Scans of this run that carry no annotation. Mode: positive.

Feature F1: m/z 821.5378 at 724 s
INTENSE, over 50%:
685.433, 686.444
MODERATE, 15 to 50%:
818.631
FAINT, up to 15%:
156.112, 161.108, 220.130, 226.947, 242.939, 269.973, 343.131, 430.921, 628.908, 687.452, 688.456

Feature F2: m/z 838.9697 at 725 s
INTENSE, over 50%:
226.951
MODERATE, 15 to 50%:
158.964, 175.121, 430.915, 566.891
FAINT, up to 15%:
294.940, 362.931, 404.702, 498.889, 619.760, 634.876, 687.477, 702.860, 770.845

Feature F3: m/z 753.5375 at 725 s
INTENSE, over 50%:
685.432, 709.382, 710.383, 711.377
MODERATE, 15 to 50%:
686.434, 712.382
FAINT, up to 15%:
94.062, 226.949, 242.921, 653.330, 687.445, 694.342, 710.472, 751.477

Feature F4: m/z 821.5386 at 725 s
INTENSE, over 50%:
685.433
MODERATE, 15 to 50%:
226.948, 686.446, 819.645
FAINT, up to 15%:
161.105, 162.107, 163.116, 430.943, 436.219, 488.335, 585.900, 687.444, 818.570, 818.663

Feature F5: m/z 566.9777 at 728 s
INTENSE, over 50%:
158.963, 226.949, 362.925
MODERATE, 15 to 50%:
294.937, 430.913
FAINT, up to 15%:
268.312, 363.915, 431.922, 465.517, 498.904, 522.556, 559.387, 564.558, 564.603

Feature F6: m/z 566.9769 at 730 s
INTENSE, over 50%:
226.949, 362.924, 430.908
MODERATE, 15 to 50%:
158.962, 294.937, 564.600
FAINT, up to 15%:
239.283, 256.273, 268.321, 282.309, 464.516, 511.552, 520.573, 532.376

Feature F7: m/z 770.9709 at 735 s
INTENSE, over 50%:
226.950
MODERATE, 15 to 50%:
362.923, 430.916, 498.905, 566.893, 634.881
FAINT, up to 15%:
108.083, 158.964, 228.957, 294.938, 417.003, 431.930, 499.896, 635.885

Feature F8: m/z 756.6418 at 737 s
INTENSE, over 50%:
712.384
MODERATE, 15 to 50%:
146.116, 226.950, 294.942, 366.914, 418.281, 430.922, 647.458, 686.431, 687.585, 691.646, 711.387, 713.407, 746.723

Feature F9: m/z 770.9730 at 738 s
INTENSE, over 50%:
226.949
MODERATE, 15 to 50%:
158.961, 362.925, 430.913, 498.899, 566.888, 634.871, 702.869
FAINT, up to 15%:
108.084, 205.893, 216.926, 227.955, 306.746, 496.938

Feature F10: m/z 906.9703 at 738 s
INTENSE, over 50%:
226.950
MODERATE, 15 to 50%:
158.962, 362.921, 430.911, 634.875, 702.862, 770.857
FAINT, up to 15%:
228.965, 465.525, 488.434, 498.897, 606.271, 840.850, 904.659

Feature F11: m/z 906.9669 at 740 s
INTENSE, over 50%:
226.948
MODERATE, 15 to 50%:
362.925, 634.869, 702.862, 770.850
FAINT, up to 15%:
158.964, 294.940, 359.174, 430.916, 506.338, 566.886, 750.892, 825.298, 838.843

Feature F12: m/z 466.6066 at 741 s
INTENSE, over 50%:
226.950
MODERATE, 15 to 50%:
95.080, 227.955, 242.247, 243.280, 329.080, 329.137, 346.693, 408.915, 429.343, 430.899, 464.276, 464.503, 464.561

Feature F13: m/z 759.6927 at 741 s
INTENSE, over 50%:
200.951, 226.947, 647.438, 756.525, 757.020, 757.530
MODERATE, 15 to 50%:
135.003, 218.918, 347.872, 420.881, 535.330, 536.315, 648.451, 758.017

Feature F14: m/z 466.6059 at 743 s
INTENSE, over 50%:
464.513
MODERATE, 15 to 50%:
123.105, 148.849, 160.964, 195.118, 214.245, 226.955, 311.930, 400.987, 411.128, 428.952, 449.688, 463.766, 464.477

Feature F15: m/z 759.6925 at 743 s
INTENSE, over 50%:
226.950, 535.314, 647.440, 756.502, 757.030, 757.519
MODERATE, 15 to 50%:
216.918, 298.905, 423.187, 430.909, 513.453, 624.836, 648.446, 757.270

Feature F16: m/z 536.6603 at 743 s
INTENSE, over 50%:
534.452
MODERATE, 15 to 50%:
144.140, 158.966, 200.955, 256.258, 277.780, 284.290, 285.290, 392.956, 426.175, 487.840, 495.510, 533.445, 533.860

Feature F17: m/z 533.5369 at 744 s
INTENSE, over 50%:
158.959, 226.947, 228.946, 530.523
MODERATE, 15 to 50%:
191.932, 251.177, 279.315, 284.281, 332.186, 356.667, 467.235, 497.368, 518.553, 531.541

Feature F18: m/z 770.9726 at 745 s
INTENSE, over 50%:
226.948, 430.909, 498.898
MODERATE, 15 to 50%:
158.960, 362.924, 566.887, 634.874
FAINT, up to 15%:
263.068, 294.934, 431.912, 495.562, 499.899, 702.860, 768.554

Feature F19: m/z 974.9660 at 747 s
INTENSE, over 50%:
226.949, 362.923, 702.861
MODERATE, 15 to 50%:
351.104, 363.919, 430.909, 566.887, 634.868, 770.844, 838.837, 839.836, 906.832, 908.838, 913.676

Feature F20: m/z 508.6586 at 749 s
INTENSE, over 50%:
174.935, 188.987, 226.951, 228.236, 256.258, 256.296, 270.307, 284.326, 294.931, 318.798, 343.800, 489.812, 490.518, 499.992

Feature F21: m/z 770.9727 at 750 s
INTENSE, over 50%:
226.949, 430.912
MODERATE, 15 to 50%:
158.962, 362.925, 498.901, 566.887, 634.878
FAINT, up to 15%:
90.977, 172.224, 181.863, 227.953, 228.952, 499.895, 702.867

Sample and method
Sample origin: Cyanobacteria
Instrument: maXis
Preparation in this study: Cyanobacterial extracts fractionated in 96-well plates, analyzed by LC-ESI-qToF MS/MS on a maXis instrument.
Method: LC-ESI-qToF MS/MS, maXis
Project: Cyanobacteria
